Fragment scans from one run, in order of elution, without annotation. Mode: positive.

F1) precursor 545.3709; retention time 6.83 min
132.9848; 999 | 160.9755; 672 | 172.1192; 999 | 190.9163; 706 | 199.0648; 689 | 216.9092; 586 | 226.8735; 586 | 247.0351; 654 | 258.9153; 551 | 273.0409; 568 | 279.1193; 792 | 283.2679; 758 | 291.0964; 500 | 292.0650; 775 | 308.0893; 568 | 342.2090; 810 | 348.2370; 654 | 440.2184; 517 | 443.2806; 568 | 475.3451; 689 | 483.7003; 706 | 510.9063; 706

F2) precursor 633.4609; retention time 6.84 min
133.0837; 31 | 142.9759; 32 | 187.9143; 33 | 205.9333; 55 | 218.9929; 39 | 303.8735; 34 | 317.1302; 42 | 357.2351; 33 | 361.1885; 34 | 376.7018; 34 | 380.3457; 32 | 437.2214; 72 | 464.2545; 38 | 478.0097; 34 | 497.2421; 32 | 501.7304; 36 | 509.7470; 38 | 512.8344; 31 | 561.4046; 35 | 593.9750; 32 | 611.9258; 38 | 633.4539; 999

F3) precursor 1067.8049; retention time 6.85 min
313.1762; 632 | 314.1745; 192 | 314.1863; 162 | 315.1790; 222 | 375.8639; 196 | 412.7567; 192 | 509.2798; 162 | 516.8221; 154 | 520.0670; 158 | 537.3889; 457 | 538.4019; 380 | 539.4291; 213 | 551.4205; 397 | 552.2601; 171 | 553.3798; 999 | 554.3868; 973 | 554.5263; 179 | 555.3187; 196 | 555.3666; 658 | 593.2863; 154 | 664.8337; 188 | 724.0423; 175

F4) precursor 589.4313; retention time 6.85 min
133.9853; 66 | 134.9917; 91 | 161.1323; 76 | 162.9794; 110 | 186.9687; 57 | 239.1011; 66 | 276.1086; 80 | 298.8703; 76 | 299.1112; 76 | 318.9298; 118 | 355.0678; 72 | 372.1533; 68 | 377.2466; 118 | 393.2015; 74 | 457.7460; 74 | 490.7436; 64 | 516.5733; 64 | 540.4202; 66 | 560.8294; 74 | 573.3947; 64 | 574.6918; 72 | 589.4288; 999

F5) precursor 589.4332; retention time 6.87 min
184.8954; 64 | 205.9106; 51 | 221.0065; 45 | 246.0731; 44 | 247.1765; 40 | 249.9379; 40 | 251.8516; 51 | 252.0506; 60 | 259.1145; 54 | 261.2173; 47 | 283.2619; 40 | 371.1598; 61 | 393.2043; 69 | 442.0965; 39 | 445.2786; 51 | 491.0527; 40 | 496.2577; 39 | 542.2916; 41 | 544.3933; 51 | 552.2840; 42 | 552.9016; 48 | 589.4276; 999

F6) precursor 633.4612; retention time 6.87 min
122.0969; 226 | 154.9375; 204 | 220.9680; 166 | 317.8504; 199 | 319.1754; 188 | 353.2477; 236 | 365.2933; 183 | 403.1412; 220 | 405.1338; 199 | 442.6994; 172 | 484.8315; 204 | 519.8904; 177 | 529.3271; 188 | 541.0918; 210 | 562.6885; 210 | 577.3005; 183 | 587.3869; 166 | 589.4630; 290 | 591.4944; 231 | 607.4589; 166 | 630.4492; 172 | 633.4528; 999

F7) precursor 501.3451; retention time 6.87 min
80.0723; 287 | 142.9927; 350 | 160.9228; 287 | 229.0498; 306 | 253.1515; 275 | 286.1333; 219 | 324.8543; 212 | 340.3714; 212 | 341.1944; 244 | 364.1339; 281 | 365.1982; 250 | 400.8027; 356 | 415.1869; 244 | 440.2570; 400 | 454.1932; 150 | 454.2272; 125 | 463.2519; 275 | 467.3134; 219 | 478.4845; 175 | 498.7838; 212 | 499.3396; 262 | 501.3397; 999

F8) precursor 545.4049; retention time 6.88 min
123.8893; 723 | 202.9709; 830 | 218.2103; 584 | 220.9660; 569 | 245.1436; 723 | 257.0776; 600 | 283.8887; 569 | 318.7701; 661 | 320.8738; 692 | 330.1057; 584 | 339.9749; 677 | 350.1868; 646 | 382.2893; 999 | 390.0650; 800 | 404.1289; 646 | 405.1538; 738 | 417.6564; 569 | 454.9656; 646 | 466.7971; 646 | 524.6346; 553 | 527.4650; 723 | 538.7285; 600

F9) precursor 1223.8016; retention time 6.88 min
158.9594; 179 | 210.7628; 152 | 242.9653; 353 | 243.9608; 171 | 349.0777; 160 | 409.1438; 220 | 454.3756; 175 | 537.4029; 152 | 538.4031; 273 | 553.3840; 182 | 577.3326; 999 | 578.3259; 809 | 579.3334; 562 | 579.4114; 175 | 580.3300; 330 | 591.5573; 156 | 709.2783; 160 | 709.3755; 198 | 709.3917; 235 | 711.3600; 281 | 746.8911; 167 | 869.4465; 167

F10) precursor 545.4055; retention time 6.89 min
152.9099; 30 | 204.1718; 38 | 213.0079; 33 | 218.9899; 31 | 220.9707; 33 | 281.1350; 38 | 305.2037; 42 | 311.7231; 42 | 319.2745; 36 | 323.8501; 32 | 329.0971; 35 | 344.0824; 39 | 350.1789; 32 | 352.2565; 44 | 404.3444; 36 | 429.2631; 31 | 448.2819; 37 | 501.5742; 39 | 509.1403; 39 | 538.0627; 33 | 543.3621; 38 | 545.4003; 999

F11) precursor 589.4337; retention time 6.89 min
136.0737; 126 | 153.0675; 103 | 163.1547; 138 | 204.8891; 105 | 215.9929; 100 | 240.9728; 129 | 250.0949; 111 | 256.2100; 132 | 297.3272; 123 | 318.8230; 108 | 343.1268; 111 | 344.2153; 100 | 356.1072; 94 | 358.8544; 117 | 362.8660; 97 | 365.0684; 103 | 421.2798; 97 | 446.3118; 105 | 453.0523; 111 | 464.3314; 117 | 513.7992; 108 | 589.4269; 999

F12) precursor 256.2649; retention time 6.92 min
101.9965; 319 | 102.0866; 259 | 102.1002; 295 | 106.8574; 241 | 107.0879; 313 | 112.0609; 307 | 125.1060; 349 | 135.1195; 241 | 144.1347; 307 | 149.9806; 253 | 155.9720; 223 | 157.0776; 259 | 171.1063; 235 | 183.0969; 325 | 186.1176; 229 | 197.1263; 349 | 212.1111; 277 | 214.2150; 265 | 227.0835; 295 | 227.1555; 259 | 238.1968; 271 | 256.2632; 999

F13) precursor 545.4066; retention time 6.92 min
123.1193; 605 | 133.0973; 727 | 159.1223; 696 | 180.9406; 681 | 185.0358; 575 | 196.1188; 621 | 202.9619; 848 | 207.9689; 757 | 218.9779; 651 | 222.9632; 560 | 225.8704; 999 | 228.1435; 666 | 233.1035; 545 | 254.9465; 651 | 256.9112; 575 | 333.1133; 681 | 350.2158; 621 | 377.2384; 727 | 385.1776; 832 | 466.1771; 727 | 529.2298; 802 | 543.3571; 651

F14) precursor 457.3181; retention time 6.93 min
59.0532; 540 | 175.9528; 999 | 197.9264; 540 | 211.1180; 360 | 217.1527; 393 | 250.1388; 590 | 256.2735; 540 | 284.1631; 787 | 311.6666; 590 | 328.3968; 459 | 334.3714; 835 | 342.2202; 573 | 344.1264; 377 | 362.2972; 639 | 398.2477; 606 | 398.4344; 950 | 403.0524; 737 | 409.1047; 508 | 413.6584; 819 | 424.3448; 229 | 442.3216; 557 | 452.0230; 278

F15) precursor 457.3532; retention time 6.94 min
110.1121; 45 | 111.0834; 92 | 184.0220; 55 | 188.1353; 68 | 216.9857; 65 | 235.2022; 74 | 238.1356; 80 | 259.1206; 45 | 295.1963; 47 | 311.1541; 67 | 331.2128; 67 | 340.2387; 68 | 347.0646; 56 | 355.2289; 53 | 359.1222; 50 | 383.2546; 80 | 443.8051; 71 | 446.1689; 50 | 446.2320; 65 | 455.1731; 56 | 455.2877; 49 | 457.3473; 999

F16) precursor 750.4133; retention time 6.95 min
92.9998; 139 | 219.0972; 100 | 251.0906; 105 | 265.1952; 100 | 317.0733; 123 | 332.1372; 105 | 387.2230; 125 | 447.1490; 112 | 537.3916; 165 | 554.7933; 102 | 631.3978; 144 | 691.9816; 100 | 693.3531; 304 | 694.3550; 193 | 695.3367; 188 | 696.3918; 109 | 708.9806; 102 | 709.3759; 999 | 710.2213; 102 | 710.3815; 569 | 711.3783; 448 | 712.3788; 297

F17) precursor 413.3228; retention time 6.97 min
98.0651; 114 | 131.0546; 56 | 135.8530; 114 | 145.9372; 40 | 161.1143; 131 | 171.0840; 106 | 189.1410; 104 | 198.1279; 121 | 208.1151; 66 | 217.1027; 349 | 282.8057; 116 | 324.2724; 61 | 329.1761; 71 | 334.1638; 38 | 344.9574; 109 | 348.2331; 48 | 385.7752; 56 | 394.7993; 109 | 403.1760; 116 | 408.8669; 46 | 411.3862; 61 | 413.3192; 999

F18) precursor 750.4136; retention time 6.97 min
212.9785; 123 | 235.1080; 148 | 255.9166; 131 | 281.0178; 131 | 307.8691; 143 | 331.1484; 123 | 334.0619; 131 | 387.2113; 137 | 449.1919; 126 | 489.1786; 168 | 537.3679; 201 | 537.4233; 221 | 632.3078; 137 | 677.2995; 134 | 693.3597; 311 | 695.3533; 148 | 709.3762; 999 | 710.3744; 789 | 711.3738; 529 | 712.3874; 406 | 712.4709; 126 | 748.3886; 126

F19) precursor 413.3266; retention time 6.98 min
109.0618; 140 | 111.0496; 95 | 119.0804; 130 | 122.0922; 122 | 129.9768; 117 | 136.0225; 85 | 148.1117; 114 | 202.8598; 125 | 217.1027; 95 | 236.2164; 85 | 238.1046; 90 | 249.0758; 125 | 249.1418; 117 | 305.1581; 103 | 330.4051; 106 | 355.1609; 101 | 371.2432; 74 | 389.2075; 69 | 394.3526; 93 | 400.9451; 95 | 408.0022; 80 | 413.3232; 999

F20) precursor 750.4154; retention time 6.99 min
147.1154; 94 | 220.9911; 100 | 239.0207; 102 | 333.0776; 96 | 409.1408; 109 | 504.1444; 105 | 544.5498; 94 | 636.8607; 105 | 637.2692; 143 | 663.4322; 100 | 693.3456; 181 | 694.3468; 105 | 695.3354; 171 | 695.3572; 102 | 696.3545; 145 | 709.3771; 999 | 710.3816; 444 | 711.3770; 545 | 712.3630; 107 | 712.3710; 135 | 713.4075; 125 | 713.7733; 105

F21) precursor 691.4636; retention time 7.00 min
163.1393; 117 | 190.0070; 145 | 204.0721; 121 | 220.9172; 131 | 226.9424; 117 | 244.8470; 169 | 269.1933; 148 | 285.0730; 124 | 313.1898; 127 | 316.8461; 134 | 329.1148; 124 | 332.0932; 138 | 367.8035; 117 | 369.1981; 127 | 394.7796; 176 | 433.3838; 158 | 475.3363; 117 | 483.1532; 124 | 539.3834; 131 | 562.3425; 165 | 637.2977; 121 | 691.4594; 999

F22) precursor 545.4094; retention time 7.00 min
136.0852; 116 | 166.9312; 82 | 180.9486; 84 | 183.0564; 90 | 197.9263; 92 | 211.9719; 73 | 232.9728; 73 | 236.9389; 82 | 326.2899; 75 | 340.9693; 80 | 346.7899; 112 | 366.8766; 82 | 389.2860; 77 | 423.1278; 75 | 452.1032; 90 | 458.8999; 82 | 464.2579; 84 | 484.3746; 96 | 531.4343; 92 | 535.8575; 80 | 542.4293; 100 | 545.4014; 999

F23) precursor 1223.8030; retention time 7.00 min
168.9379; 87 | 180.8923; 93 | 240.9625; 80 | 242.9514; 233 | 280.0011; 84 | 322.3328; 82 | 358.0588; 84 | 409.1465; 360 | 411.1380; 136 | 538.3974; 107 | 540.3915; 142 | 553.3729; 97 | 577.3361; 999 | 578.3331; 319 | 579.3343; 991 | 580.3212; 185 | 582.3517; 87 | 671.2476; 117 | 709.3847; 194 | 710.3822; 231 | 711.3795; 212 | 712.4005; 95

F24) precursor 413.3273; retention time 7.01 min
113.1275; 28 | 132.9642; 83 | 184.1084; 65 | 217.1001; 93 | 222.9911; 67 | 227.9873; 102 | 234.9916; 88 | 242.9946; 65 | 249.0164; 74 | 267.0264; 90 | 289.0086; 88 | 289.8212; 44 | 301.1282; 67 | 304.3558; 67 | 344.1304; 70 | 368.2507; 70 | 386.1512; 53 | 413.3275; 999

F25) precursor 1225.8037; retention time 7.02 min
73.9204; 85 | 81.0744; 87 | 240.9609; 192 | 247.9340; 76 | 296.8229; 75 | 409.1438; 268 | 411.1316; 76 | 458.0864; 90 | 537.4028; 103 | 538.3600; 92 | 566.4191; 83 | 576.9267; 75 | 577.3328; 999 | 577.7397; 78 | 578.3376; 453 | 579.3328; 390 | 580.3358; 232 | 709.2502; 88 | 709.3833; 222 | 711.3751; 297 | 712.3817; 125 | 1096.9601; 76

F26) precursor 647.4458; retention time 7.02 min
123.9379; 524 | 133.9737; 599 | 147.1185; 512 | 158.1197; 637 | 162.9387; 524 | 189.1604; 462 | 235.0435; 562 | 314.8656; 437 | 385.1584; 487 | 395.2904; 562 | 398.6811; 624 | 441.2468; 474 | 442.2968; 462 | 484.5372; 487 | 520.2937; 500 | 528.3423; 474 | 537.3936; 612 | 538.2751; 500 | 547.8578; 537 | 599.3712; 537 | 601.4537; 512 | 603.4274; 999

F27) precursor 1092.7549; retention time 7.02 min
118.0987; 173 | 240.9567; 458 | 242.9516; 165 | 313.1656; 158 | 382.2538; 143 | 393.2827; 184 | 395.9793; 225 | 409.1414; 473 | 410.1479; 297 | 411.1393; 530 | 435.9280; 203 | 450.6618; 169 | 534.1593; 146 | 538.4091; 143 | 544.9750; 180 | 577.3314; 999 | 578.3322; 702 | 579.3219; 676 | 580.3295; 274 | 581.3317; 176 | 622.7705; 161 | 759.8704; 146

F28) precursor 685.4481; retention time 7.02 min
149.1285; 885 | 184.8843; 999 | 185.1198; 818 | 200.9961; 795 | 227.2306; 749 | 236.9484; 726 | 255.8564; 999 | 256.9432; 954 | 261.1848; 908 | 285.9309; 840 | 325.2521; 726 | 383.1104; 749 | 428.2533; 795 | 437.8459; 954 | 499.0320; 726 | 537.3950; 818 | 538.0304; 840 | 538.6631; 749 | 600.4877; 795 | 682.4019; 885 | 682.5579; 749 | 683.3902; 772

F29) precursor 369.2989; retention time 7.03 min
105.0646; 494 | 149.8779; 263 | 180.9807; 410 | 182.9407; 337 | 184.1136; 652 | 191.0290; 473 | 194.9581; 53 | 220.8610; 358 | 247.1697; 337 | 271.0056; 189 | 277.0482; 305 | 279.0561; 452 | 330.2387; 326 | 336.1535; 368 | 338.3063; 379 | 367.1016; 358 | 369.2953; 999

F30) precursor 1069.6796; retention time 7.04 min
98.9501; 27 | 243.1216; 31 | 288.9880; 22 | 316.2336; 23 | 337.8488; 22 | 400.8177; 26 | 405.1609; 22 | 419.1859; 48 | 424.0865; 25 | 452.3784; 26 | 478.3092; 28 | 481.7892; 25 | 512.0541; 23 | 521.2607; 23 | 553.1242; 22 | 553.2546; 999 | 553.3719; 79 | 554.2549; 372 | 554.3803; 23 | 554.6534; 22 | 555.2664; 128 | 556.2621; 39

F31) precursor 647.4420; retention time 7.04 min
57.0440; 273 | 132.9825; 476 | 133.0996; 226 | 147.1057; 215 | 155.0511; 221 | 216.9913; 238 | 221.0089; 226 | 221.9983; 267 | 226.9545; 308 | 235.0616; 209 | 273.1231; 238 | 291.1089; 226 | 301.1832; 302 | 385.1898; 285 | 403.1282; 209 | 441.2923; 401 | 455.7970; 226 | 503.3136; 261 | 537.3955; 563 | 591.3719; 256 | 613.4127; 331 | 647.4373; 999

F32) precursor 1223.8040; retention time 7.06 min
171.8480; 82 | 181.1953; 90 | 240.9610; 296 | 277.1115; 88 | 409.1477; 333 | 410.1498; 107 | 411.1392; 107 | 412.1476; 110 | 476.0317; 85 | 514.6570; 85 | 537.4009; 112 | 550.9044; 83 | 577.3353; 999 | 578.3378; 298 | 579.3307; 858 | 580.3322; 218 | 581.3159; 115 | 605.6887; 83 | 709.3846; 350 | 710.3756; 305 | 711.3811; 160 | 712.3895; 108

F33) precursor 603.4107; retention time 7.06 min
211.2455; 128 | 238.9903; 146 | 249.9660; 128 | 293.1481; 187 | 325.2738; 132 | 358.1724; 146 | 379.1432; 135 | 383.1339; 153 | 469.2727; 135 | 488.6866; 128 | 505.3436; 166 | 513.5152; 132 | 515.7502; 132 | 537.3951; 590 | 538.3862; 163 | 539.3803; 156 | 557.3702; 142 | 557.4061; 135 | 600.3124; 177 | 601.5516; 142 | 601.6444; 160 | 603.4028; 999

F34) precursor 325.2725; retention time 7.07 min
84.9881; 500 | 116.9293; 360 | 143.9605; 344 | 144.9329; 491 | 150.9107; 352 | 161.9469; 385 | 161.9646; 311 | 162.9306; 999 | 164.9291; 573 | 172.9247; 377 | 180.9426; 876 | 181.0238; 352 | 183.7872; 450 | 185.1145; 328 | 190.9358; 344 | 190.9688; 401 | 204.1548; 557 | 206.9600; 328 | 217.9897; 483 | 249.9754; 328 | 265.1240; 336 | 274.0420; 450

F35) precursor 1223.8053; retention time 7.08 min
46.0762; 62 | 157.0202; 65 | 186.9522; 66 | 240.9572; 88 | 242.9448; 107 | 409.1436; 205 | 411.1397; 201 | 412.1435; 86 | 435.2464; 78 | 480.1394; 61 | 532.4169; 60 | 537.3934; 135 | 538.3797; 79 | 577.3343; 999 | 578.3300; 278 | 579.3326; 472 | 580.3297; 192 | 584.2207; 71 | 709.3839; 344 | 710.3911; 93 | 711.3805; 232 | 712.3895; 84

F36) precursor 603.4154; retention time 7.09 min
184.8869; 422 | 206.8452; 477 | 217.9894; 555 | 223.0524; 466 | 234.9915; 455 | 239.0239; 699 | 252.8312; 500 | 269.1249; 466 | 298.0722; 366 | 324.0362; 433 | 334.1823; 422 | 337.1104; 466 | 349.1774; 577 | 409.2376; 455 | 427.4214; 477 | 488.1186; 388 | 536.0605; 599 | 537.3879; 999 | 538.3854; 377 | 555.4025; 455 | 601.3704; 411 | 601.4778; 444

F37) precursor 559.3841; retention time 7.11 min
121.1023; 120 | 175.1325; 144 | 176.9308; 98 | 258.9023; 112 | 271.8087; 110 | 295.8013; 73 | 354.0999; 88 | 360.2010; 73 | 419.9074; 115 | 420.1848; 103 | 489.8257; 73 | 513.3788; 83 | 520.8332; 93 | 521.3738; 78 | 534.9959; 112 | 536.2443; 85 | 555.8475; 107 | 555.9648; 83 | 556.7723; 85 | 557.4442; 105 | 557.4871; 83 | 559.3787; 999

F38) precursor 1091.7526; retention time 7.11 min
156.9278; 83 | 168.9326; 75 | 220.1692; 73 | 226.9543; 88 | 240.9558; 237 | 241.9614; 168 | 242.9504; 261 | 402.7363; 73 | 409.1435; 514 | 410.1505; 88 | 411.1410; 354 | 412.1518; 76 | 496.9258; 95 | 537.3917; 153 | 538.4188; 81 | 577.3307; 999 | 578.3268; 338 | 579.0013; 83 | 579.3293; 731 | 580.3417; 283 | 581.1871; 70 | 782.7477; 68

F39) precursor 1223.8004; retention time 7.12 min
217.0205; 62 | 240.9546; 203 | 323.1264; 77 | 409.1443; 336 | 410.1379; 76 | 411.1469; 203 | 412.1477; 89 | 413.2128; 68 | 537.3829; 189 | 537.9464; 66 | 538.3914; 117 | 577.3304; 999 | 578.3322; 376 | 579.3294; 609 | 580.3241; 120 | 581.3314; 69 | 611.1171; 72 | 695.3929; 69 | 709.3701; 284 | 710.3881; 173 | 711.3745; 175 | 712.3685; 111

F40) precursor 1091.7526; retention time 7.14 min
215.0606; 76 | 240.9595; 415 | 242.9574; 195 | 306.8782; 74 | 317.7999; 97 | 409.1424; 471 | 410.1444; 74 | 411.1471; 221 | 412.1215; 76 | 412.1588; 138 | 442.9286; 84 | 575.5739; 84 | 576.6536; 87 | 576.8066; 106 | 577.3361; 999 | 578.2648; 95 | 578.3381; 480 | 579.3300; 644 | 579.4818; 87 | 580.3390; 201 | 581.3229; 80 | 795.5635; 95

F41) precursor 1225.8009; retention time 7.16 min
240.9559; 213 | 241.9597; 55 | 242.9505; 66 | 341.8511; 53 | 342.4144; 51 | 409.1454; 124 | 410.1542; 121 | 411.1403; 56 | 537.3828; 105 | 538.3965; 75 | 577.3338; 999 | 578.3376; 375 | 579.3284; 491 | 579.5273; 55 | 580.3308; 201 | 607.2547; 51 | 695.3706; 53 | 709.3782; 184 | 710.3878; 103 | 711.1100; 58 | 711.3673; 189 | 712.3848; 69

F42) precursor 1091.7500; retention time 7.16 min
143.0158; 126 | 144.0172; 91 | 198.9239; 65 | 240.9554; 370 | 242.8138; 84 | 242.9312; 70 | 242.9499; 114 | 286.8865; 70 | 329.2259; 67 | 339.1589; 77 | 387.6767; 75 | 404.4710; 87 | 409.1421; 526 | 410.1459; 138 | 411.1522; 342 | 412.1416; 115 | 537.3932; 85 | 577.3312; 999 | 578.3335; 406 | 579.3252; 419 | 580.3293; 326 | 583.3197; 121

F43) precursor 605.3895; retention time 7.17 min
180.9353; 301 | 218.9832; 294 | 239.1494; 279 | 244.0622; 264 | 261.1356; 323 | 273.1290; 287 | 350.2185; 316 | 373.2853; 404 | 384.0133; 338 | 468.7793; 294 | 470.0946; 287 | 487.3347; 264 | 525.3662; 323 | 534.8062; 242 | 537.3904; 999 | 538.3818; 852 | 538.4173; 279 | 539.3812; 330 | 572.3204; 287 | 584.2863; 301 | 588.2188; 264 | 603.4038; 492

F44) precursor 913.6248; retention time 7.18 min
100.0759; 37 | 156.8082; 35 | 194.1031; 37 | 221.2338; 41 | 243.0702; 33 | 257.8882; 40 | 264.9388; 34 | 300.1374; 62 | 304.6854; 32 | 314.9040; 32 | 378.6505; 41 | 398.9270; 35 | 399.2090; 999 | 399.4177; 46 | 399.7623; 38 | 400.2090; 262 | 401.2024; 132 | 402.2044; 67 | 403.3039; 32 | 536.9500; 36 | 537.3986; 125 | 911.6030; 35

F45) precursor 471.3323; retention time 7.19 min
138.8763; 105 | 140.0822; 146 | 156.1410; 91 | 197.0731; 121 | 208.1094; 110 | 216.1623; 102 | 225.1499; 105 | 226.1156; 124 | 227.2033; 116 | 256.0504; 88 | 342.1795; 102 | 361.2332; 91 | 364.1064; 86 | 365.8555; 99 | 374.6949; 97 | 382.1248; 113 | 401.9700; 94 | 425.3169; 119 | 434.2087; 110 | 456.3069; 97 | 469.4055; 88 | 471.3257; 999

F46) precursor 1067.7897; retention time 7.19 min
144.0128; 171 | 172.0330; 152 | 184.8841; 175 | 250.8884; 183 | 258.2463; 222 | 313.1725; 159 | 330.2210; 136 | 337.0955; 144 | 343.1595; 144 | 399.2133; 140 | 435.2171; 144 | 441.4385; 140 | 512.3964; 155 | 537.3893; 159 | 538.3945; 187 | 551.4064; 288 | 552.7831; 171 | 553.2567; 999 | 553.3660; 774 | 554.2460; 350 | 554.3651; 513 | 555.2563; 148

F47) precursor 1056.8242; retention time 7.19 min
175.0167; 10 | 431.1863; 10 | 463.8077; 10 | 536.9022; 13 | 537.3915; 895 | 538.3965; 999 | 538.9260; 13 | 539.0221; 11 | 539.3929; 587 | 540.3918; 174 | 541.4001; 43 | 542.3932; 11 | 543.3718; 30 | 543.8755; 11 | 544.3681; 11 | 544.8755; 14

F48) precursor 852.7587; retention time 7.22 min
109.0974; 259 | 110.1038; 407 | 115.0196; 284 | 140.9909; 327 | 143.0154; 999 | 153.1267; 314 | 184.8850; 265 | 214.0959; 278 | 255.2076; 265 | 259.7684; 376 | 266.9713; 271 | 290.1876; 265 | 301.2252; 265 | 329.2105; 271 | 337.1050; 308 | 338.3507; 321 | 341.1428; 314 | 503.3012; 284 | 516.4242; 265 | 534.4083; 284 | 537.3797; 462 | 538.3768; 265

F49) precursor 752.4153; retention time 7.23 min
217.1375; 101 | 231.1622; 111 | 240.9535; 103 | 266.2325; 101 | 315.0538; 105 | 331.1430; 195 | 387.1987; 148 | 432.1118; 101 | 547.3530; 103 | 567.3887; 103 | 573.2352; 116 | 655.3045; 107 | 693.3371; 428 | 694.3472; 252 | 695.3455; 214 | 696.3567; 128 | 709.3756; 973 | 710.3863; 894 | 711.3790; 999 | 712.3802; 323 | 749.4877; 355 | 750.4985; 145

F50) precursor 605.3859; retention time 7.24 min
114.9956; 262 | 199.1037; 251 | 216.9762; 224 | 220.9729; 191 | 221.1949; 191 | 223.0845; 246 | 234.9420; 246 | 273.1685; 246 | 362.0160; 213 | 371.1772; 202 | 421.1436; 191 | 537.3954; 660 | 538.3887; 999 | 538.4951; 197 | 539.3860; 284 | 543.7269; 175 | 603.3246; 180 | 603.3950; 660 | 603.4185; 257 | 603.4312; 246 | 603.8118; 197 | 605.3867; 399

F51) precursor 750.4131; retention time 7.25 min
209.1323; 51 | 265.2201; 53 | 295.9959; 59 | 329.1865; 61 | 391.0936; 51 | 453.8431; 57 | 487.1744; 51 | 491.3281; 62 | 559.3574; 61 | 632.4265; 85 | 637.2851; 78 | 655.3241; 56 | 693.3497; 201 | 695.3400; 168 | 696.3486; 58 | 709.1463; 53 | 709.3724; 999 | 710.3777; 414 | 711.0197; 53 | 711.3802; 386 | 712.3736; 161 | 713.3909; 73

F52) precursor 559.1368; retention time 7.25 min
65.0805; 426 | 165.1687; 632 | 184.8890; 588 | 208.0371; 632 | 209.0172; 500 | 214.1211; 573 | 225.0329; 999 | 225.0598; 500 | 237.1007; 485 | 247.0439; 455 | 279.1352; 455 | 285.0017; 485 | 289.1970; 485 | 300.0470; 514 | 301.0684; 426 | 308.1933; 529 | 322.1534; 705 | 339.1956; 749 | 340.2741; 808 | 356.0646; 588 | 429.2820; 617 | 557.3632; 485

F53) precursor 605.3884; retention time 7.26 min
221.0083; 193 | 223.0012; 165 | 255.1556; 145 | 295.3149; 177 | 305.8148; 121 | 327.0914; 222 | 347.1152; 177 | 369.1857; 169 | 465.1921; 137 | 482.3604; 165 | 517.3796; 189 | 536.9671; 125 | 537.3895; 999 | 538.3424; 121 | 538.3876; 447 | 539.3173; 133 | 539.3626; 173 | 539.4066; 161 | 603.3518; 117 | 603.3996; 568 | 603.4503; 427 | 605.3917; 455

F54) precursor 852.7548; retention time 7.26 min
95.0821; 205 | 106.8817; 173 | 115.0228; 193 | 127.1128; 197 | 143.0152; 999 | 144.0216; 245 | 145.0120; 345 | 161.0256; 341 | 171.1487; 180 | 184.8917; 169 | 265.9564; 169 | 302.3268; 185 | 329.2085; 453 | 335.2409; 209 | 337.1057; 301 | 338.3385; 160 | 339.3532; 152 | 340.3586; 281 | 342.1934; 148 | 537.3992; 193 | 538.3947; 160 | 544.8969; 173

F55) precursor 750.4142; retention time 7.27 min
122.0989; 66 | 238.2092; 74 | 301.0210; 66 | 313.2042; 64 | 387.2090; 70 | 510.3444; 65 | 521.2154; 78 | 523.2224; 81 | 537.3792; 66 | 537.4094; 123 | 538.4181; 74 | 653.3027; 119 | 655.3075; 81 | 693.3456; 595 | 694.3431; 175 | 695.3480; 202 | 696.3547; 118 | 697.3583; 103 | 709.3810; 999 | 710.3852; 722 | 711.3781; 644 | 712.3803; 225

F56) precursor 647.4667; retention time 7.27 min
79.0017; 111 | 119.0849; 95 | 132.0965; 99 | 147.1167; 429 | 159.0219; 95 | 161.1322; 93 | 171.8453; 101 | 235.0489; 216 | 236.0466; 148 | 291.1012; 156 | 306.2964; 97 | 328.3932; 101 | 347.1759; 380 | 390.3002; 95 | 441.2875; 220 | 497.8898; 101 | 537.3952; 196 | 543.8723; 123 | 562.3430; 99 | 591.4171; 158 | 645.4894; 105 | 647.4570; 999

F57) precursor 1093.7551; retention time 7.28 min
143.0116; 92 | 209.2338; 48 | 240.9554; 145 | 242.9517; 86 | 281.2851; 57 | 318.1266; 52 | 369.1449; 50 | 409.1457; 323 | 410.1469; 140 | 411.1425; 194 | 412.1422; 85 | 413.0556; 67 | 413.1163; 49 | 457.7838; 62 | 465.3096; 57 | 501.9217; 49 | 551.1984; 59 | 577.3314; 999 | 578.3364; 320 | 578.3903; 53 | 579.3311; 984 | 580.3292; 190

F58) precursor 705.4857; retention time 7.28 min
115.0706; 202 | 263.2248; 162 | 264.9099; 149 | 270.1970; 206 | 292.1060; 263 | 332.3692; 145 | 351.3194; 171 | 370.7834; 175 | 417.3750; 276 | 431.1908; 131 | 537.3771; 136 | 539.3869; 162 | 547.3593; 149 | 553.8651; 140 | 570.2909; 131 | 655.8976; 162 | 657.2695; 145 | 659.4487; 188 | 666.3787; 193 | 702.3710; 136 | 703.4053; 175 | 705.4780; 999

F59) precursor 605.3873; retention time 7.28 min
121.0608; 86 | 122.0549; 88 | 123.1105; 79 | 180.9434; 122 | 223.1328; 112 | 226.1770; 100 | 228.1436; 122 | 325.2592; 86 | 347.2536; 93 | 368.1245; 114 | 485.3245; 95 | 537.3906; 303 | 538.3859; 148 | 539.1573; 119 | 539.4032; 129 | 584.8705; 91 | 589.3557; 105 | 596.4071; 91 | 602.4709; 95 | 603.4410; 999 | 603.5446; 105 | 605.3943; 122

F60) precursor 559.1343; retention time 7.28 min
95.0940; 854 | 125.1350; 636 | 144.0225; 999 | 165.0440; 672 | 173.1235; 527 | 191.1475; 454 | 204.0438; 563 | 231.1568; 745 | 233.1735; 617 | 267.9997; 690 | 281.1015; 854 | 358.0735; 490 | 389.2628; 727 | 407.3114; 636 | 473.3470; 672 | 495.2907; 654 | 543.3897; 654 | 556.3036; 581 | 556.4961; 563 | 557.3604; 527 | 557.4766; 727 | 559.1333; 545

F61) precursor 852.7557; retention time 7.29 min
135.0054; 85 | 143.0141; 999 | 144.0177; 104 | 145.0108; 104 | 147.0793; 93 | 161.0250; 116 | 198.1785; 99 | 275.1038; 85 | 301.2904; 80 | 321.2976; 91 | 329.1078; 85 | 330.2193; 135 | 337.1008; 80 | 338.3367; 87 | 341.2085; 104 | 341.2784; 97 | 342.2130; 84 | 487.3099; 87 | 537.3907; 161 | 538.3941; 188 | 543.3768; 110 | 780.4896; 101

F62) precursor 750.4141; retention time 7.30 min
180.1759; 55 | 271.1058; 53 | 333.0688; 82 | 441.2981; 86 | 442.3011; 60 | 487.1846; 107 | 488.1851; 59 | 489.1707; 68 | 498.9433; 56 | 537.4014; 86 | 575.3599; 56 | 631.4194; 66 | 653.3147; 82 | 654.3073; 63 | 693.3412; 299 | 694.3521; 91 | 695.3560; 165 | 709.3797; 999 | 710.3807; 457 | 711.3781; 539 | 712.3840; 194 | 713.3565; 78

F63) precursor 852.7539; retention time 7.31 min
46.9654; 199 | 89.0033; 259 | 104.9974; 227 | 115.0239; 194 | 127.1246; 213 | 128.1161; 273 | 143.0155; 999 | 163.0251; 194 | 197.1908; 227 | 209.1908; 199 | 233.1676; 217 | 277.1778; 199 | 302.2207; 213 | 329.2106; 305 | 330.2142; 204 | 335.1329; 240 | 337.0967; 208 | 338.1054; 351 | 338.3302; 259 | 524.3196; 245 | 537.3976; 453 | 771.5025; 259

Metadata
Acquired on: maXis
This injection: dose: 10 µM; extract: methanol; run type: standard
Data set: NIH Pharmacologically Active Library
Accession: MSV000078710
